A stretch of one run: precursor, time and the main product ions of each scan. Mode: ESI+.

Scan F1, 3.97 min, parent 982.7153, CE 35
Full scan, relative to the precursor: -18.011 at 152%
982.704 = 999
965.689 = 69
935.021 = 68
716.207 = 67
686.478 = 75
594.787 = 82
587.475 = 84
545.386 = 78
538.740 = 81
493.387 = 93
444.793 = 71
313.275 = 69
286.854 = 64
277.217 = 124
210.827 = 54
188.965 = 50
121.102 = 51
109.101 = 97
107.085 = 40
102.858 = 40

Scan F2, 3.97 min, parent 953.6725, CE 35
953.671 = 999
924.235 = 39
892.524 = 37
629.474 = 40
588.474 = 69
508.373 = 38
494.393 = 37
293.212 = 42
277.217 = 36
275.201 = 34
189.086 = 30
187.143 = 32
143.917 = 28
129.964 = 24
121.101 = 30
109.102 = 43
97.122 = 19
95.086 = 31

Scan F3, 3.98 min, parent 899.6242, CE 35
899.621 = 999
348.414 = 75
301.046 = 72
277.219 = 88
257.807 = 67
256.110 = 75
228.751 = 64
210.942 = 65
169.860 = 62
133.102 = 69
118.947 = 54
109.866 = 44
109.101 = 73
105.982 = 42
95.086 = 88

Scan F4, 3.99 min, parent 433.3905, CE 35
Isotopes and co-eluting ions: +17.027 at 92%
425.664 = 507
133.087 = 785
126.043 = 480
111.050 = 431
110.958 = 464
89.060 = 933
79.917 = 577
72.891 = 459
71.086 = 999
70.065 = 579

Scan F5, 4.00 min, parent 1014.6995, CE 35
1014.701 = 999
744.598 = 96
641.971 = 98
572.709 = 86
566.746 = 80
505.353 = 93
399.717 = 105
372.090 = 80
259.005 = 74
143.913 = 67
119.939 = 50
116.946 = 56
109.101 = 131
108.893 = 50
107.878 = 44
106.143 = 42

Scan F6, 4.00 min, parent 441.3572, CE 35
441.357 = 999
396.269 = 122
394.924 = 91
265.164 = 88
239.292 = 99
133.086 = 152
115.152 = 98
113.846 = 83
89.060 = 143

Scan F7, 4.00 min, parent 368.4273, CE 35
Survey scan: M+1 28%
368.427 = 999
173.460 = 19
71.086 = 8

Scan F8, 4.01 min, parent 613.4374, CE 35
502.820 = 356
501.289 = 406
412.742 = 365
383.332 = 808
374.252 = 365
342.335 = 403
295.227 = 334
265.205 = 345
133.086 = 718
105.994 = 349
89.060 = 999

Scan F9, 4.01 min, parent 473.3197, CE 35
473.322 = 113
423.508 = 51
417.258 = 568
361.195 = 999
322.709 = 49
305.131 = 495
288.354 = 76
249.068 = 428
221.897 = 45
188.096 = 58
98.914 = 47
72.948 = 53
70.041 = 58

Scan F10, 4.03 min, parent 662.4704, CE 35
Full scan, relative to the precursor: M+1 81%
662.470 = 999
501.255 = 41
490.361 = 39
480.398 = 38
470.391 = 39
317.850 = 36
314.238 = 39
259.177 = 38
165.034 = 38
133.086 = 48
86.120 = 42

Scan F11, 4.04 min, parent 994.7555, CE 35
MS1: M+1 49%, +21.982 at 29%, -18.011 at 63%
994.758 = 644
895.746 = 570
823.611 = 586
811.590 = 489
613.484 = 780
588.119 = 452
517.652 = 418
505.356 = 586
493.392 = 515
322.140 = 412
291.196 = 930
277.218 = 699
271.283 = 401
163.148 = 348
159.117 = 353
151.112 = 382
135.117 = 584
123.117 = 425
121.101 = 535
119.086 = 351
117.070 = 307
109.101 = 999
107.086 = 654
105.070 = 511

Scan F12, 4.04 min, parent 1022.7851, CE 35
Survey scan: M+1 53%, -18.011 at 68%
577.969 = 605
549.320 = 593
504.217 = 653
339.290 = 695
334.961 = 601
293.211 = 999
275.201 = 901
244.771 = 550
238.935 = 568
235.763 = 549
227.127 = 578
185.133 = 564
153.128 = 521
145.101 = 611
121.101 = 537
119.086 = 571
107.086 = 410
106.023 = 345
104.911 = 344
102.053 = 340

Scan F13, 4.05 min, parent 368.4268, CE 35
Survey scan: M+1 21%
368.427 = 999
173.465 = 18
173.456 = 22
71.085 = 7

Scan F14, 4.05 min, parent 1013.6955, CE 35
1013.695 = 999
922.238 = 66
856.930 = 71
493.389 = 76
457.525 = 58
388.338 = 63
297.851 = 58
179.051 = 61
119.086 = 45
109.101 = 62

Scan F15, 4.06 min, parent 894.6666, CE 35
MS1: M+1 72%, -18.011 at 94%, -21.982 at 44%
876.723 = 700
825.615 = 641
543.443 = 735
493.392 = 751
354.387 = 553
314.176 = 535
277.884 = 619
277.217 = 875
212.188 = 501
147.117 = 644
139.112 = 437
121.102 = 999
119.086 = 613
109.101 = 535
107.085 = 566
103.857 = 310
103.060 = 357
98.123 = 369
97.101 = 320
95.086 = 808
95.049 = 444
93.070 = 643

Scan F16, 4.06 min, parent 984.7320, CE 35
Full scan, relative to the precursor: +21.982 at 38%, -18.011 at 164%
703.486 = 999
277.216 = 722
182.173 = 681
155.825 = 704
144.858 = 604
136.940 = 554
129.999 = 539
119.053 = 500
110.125 = 593
105.094 = 527
105.021 = 474

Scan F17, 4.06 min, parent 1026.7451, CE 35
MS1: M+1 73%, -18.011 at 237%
715.891 = 999
464.444 = 973
440.406 = 815
416.270 = 899
373.808 = 861
222.793 = 792
160.211 = 829
129.895 = 614
121.108 = 485

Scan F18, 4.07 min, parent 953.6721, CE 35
953.673 = 999
701.336 = 61
688.348 = 56
597.620 = 62
588.471 = 100
528.375 = 51
504.223 = 60
405.949 = 58
360.393 = 66
352.408 = 55
329.345 = 49
294.214 = 52
275.202 = 70
255.162 = 46
115.910 = 33
111.005 = 35
109.102 = 38
107.085 = 41
105.962 = 33
104.091 = 31
102.930 = 26
97.102 = 31
95.086 = 47

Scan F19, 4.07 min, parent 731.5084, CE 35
731.510 = 999
636.449 = 285
612.453 = 252
316.027 = 246
312.852 = 253
228.788 = 257
226.252 = 246
217.891 = 261
184.075 = 407
181.955 = 264
179.826 = 233
133.087 = 278
89.060 = 343

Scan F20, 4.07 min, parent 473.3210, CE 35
417.256 = 746
361.195 = 999
305.130 = 522
170.879 = 365
163.870 = 320

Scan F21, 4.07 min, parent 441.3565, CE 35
441.357 = 999
360.901 = 241
341.017 = 251
234.895 = 212
133.086 = 412
128.047 = 211
89.060 = 490
79.104 = 223
74.030 = 209
71.086 = 211

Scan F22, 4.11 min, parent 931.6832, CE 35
931.683 = 999
796.671 = 70
791.979 = 71
774.368 = 68
763.930 = 62
619.453 = 99
460.396 = 62
453.933 = 60
308.073 = 57
264.259 = 56
150.970 = 65
144.937 = 44
127.012 = 39

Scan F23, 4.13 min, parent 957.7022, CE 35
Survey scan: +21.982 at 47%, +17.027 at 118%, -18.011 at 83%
941.712 = 828
772.438 = 797
753.832 = 721
629.472 = 999
468.536 = 625
369.271 = 647
98.020 = 331
96.983 = 368

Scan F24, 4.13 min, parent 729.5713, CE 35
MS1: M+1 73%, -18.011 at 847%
506.579 = 464
214.750 = 501
194.875 = 414
133.087 = 930
121.093 = 439
89.060 = 999
87.998 = 515

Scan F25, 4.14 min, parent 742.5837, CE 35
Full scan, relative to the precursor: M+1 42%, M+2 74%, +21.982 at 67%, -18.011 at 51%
689.783 = 836
641.128 = 847
494.392 = 861
380.439 = 811
279.248 = 899
259.750 = 743
245.802 = 749
227.128 = 999
202.001 = 705
190.210 = 659
184.057 = 678
155.016 = 639
143.008 = 559
137.097 = 549
95.086 = 379
86.082 = 453

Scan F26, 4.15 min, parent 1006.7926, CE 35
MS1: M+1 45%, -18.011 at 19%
613.479 = 999
593.858 = 851
293.213 = 978
185.807 = 814
180.015 = 702
113.854 = 402
108.089 = 469
107.049 = 441

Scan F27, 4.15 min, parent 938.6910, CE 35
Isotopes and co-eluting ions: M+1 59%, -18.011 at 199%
685.021 = 935
545.789 = 840
293.211 = 999
225.840 = 696
197.986 = 627
189.087 = 729
161.914 = 659
120.844 = 589
109.101 = 607
95.101 = 411
95.085 = 903

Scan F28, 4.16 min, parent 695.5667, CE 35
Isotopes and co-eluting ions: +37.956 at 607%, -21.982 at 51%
603.468 = 380
202.824 = 380
177.113 = 450
158.949 = 339
133.086 = 635
119.902 = 337
90.924 = 384
89.060 = 999
87.044 = 553

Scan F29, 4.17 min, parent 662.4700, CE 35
662.471 = 999
422.439 = 172
273.889 = 148
250.126 = 146
184.074 = 188
133.086 = 176
119.941 = 144

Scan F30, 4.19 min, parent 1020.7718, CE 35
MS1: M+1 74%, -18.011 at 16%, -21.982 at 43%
1020.781 = 999
975.548 = 469
945.404 = 427
715.319 = 366
628.442 = 358
536.906 = 469
313.306 = 362
293.212 = 539
277.217 = 787
240.164 = 320
172.170 = 347
172.110 = 325
147.117 = 403
121.101 = 323
117.070 = 254
117.031 = 268
109.101 = 453
109.064 = 217
107.086 = 396
105.070 = 638
105.046 = 274

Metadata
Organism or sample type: Homo sapiens
Acquired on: Obitrap ID-X Tribrid
Study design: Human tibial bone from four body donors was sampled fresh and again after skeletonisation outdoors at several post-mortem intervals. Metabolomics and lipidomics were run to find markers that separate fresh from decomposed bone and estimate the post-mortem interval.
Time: 2-10 days (fresh, pre-placement)
Method: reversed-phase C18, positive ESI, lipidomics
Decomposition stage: Fresh
Material: tibial bone
Clinical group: deceased body donor
Title: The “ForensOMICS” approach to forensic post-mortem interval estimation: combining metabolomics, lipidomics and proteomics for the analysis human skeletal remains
